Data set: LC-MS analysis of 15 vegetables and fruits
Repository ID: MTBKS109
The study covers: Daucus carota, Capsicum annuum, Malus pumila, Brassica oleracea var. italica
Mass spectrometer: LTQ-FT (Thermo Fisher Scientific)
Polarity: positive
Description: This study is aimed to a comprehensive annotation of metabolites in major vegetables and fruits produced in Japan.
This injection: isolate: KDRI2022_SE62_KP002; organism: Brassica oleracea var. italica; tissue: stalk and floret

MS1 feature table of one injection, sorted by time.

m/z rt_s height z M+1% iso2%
260.160 1448 3.0e4 - - -
324.206 1448 1.9e4 - - -
295.168 1450 4.8e4 - - -
362.085 1454 1.2e5 - - -
241.154 1458 3.5e4 - - -
476.215 1458 2.4e4 - - -
348.069 1462 9.3e4 - - -
288.202 1462 7.9e4 - - -
223.107 1465 1.3e5 - - -
294.154 1465 1.1e5 - - -
165.054 1465 1.0e5 - - -
613.800 1465 6.9e4 - - -
313.176 1465 2.7e4 - - -
960.315 1468 9.0e4 1 40 -
594.238 1480 5.8e4 - - -
173.128 1484 1.1e5 - - -
748.641 1484 8.5e4 - - -
610.566 1484 5.8e4 - - -
615.791 1484 5.0e4 - - -
847.062 1484 3.8e4 - - -
673.220 1486 1.3e5 - - -
747.088 1486 9.0e4 - - -
671.963 1486 7.4e4 - - -
263.196 1486 7.3e4 - - -
967.417 1486 5.7e4 - - -
959.666 1486 4.6e4 - - -
418.315 1486 4.1e4 - - -
839.161 1486 3.6e4 - - -
612.645 1489 1.2e5 - - -
164.074 1491 6.9e4 - - -
674.480 1491 6.6e4 - - -
818.288 1491 5.0e4 - - -
335.180 1491 3.6e4 - - -
1046.340 1494 1.1e5 - - -
370.170 1497 9.6e4 - - -
942.311 1497 5.5e4 - - -
944.318 1497 3.9e4 - - -
1048.354 1500 5.0e4 1 59 -
636.242 1500 5.0e4 - - -
248.112 1503 1.7e4 - - -
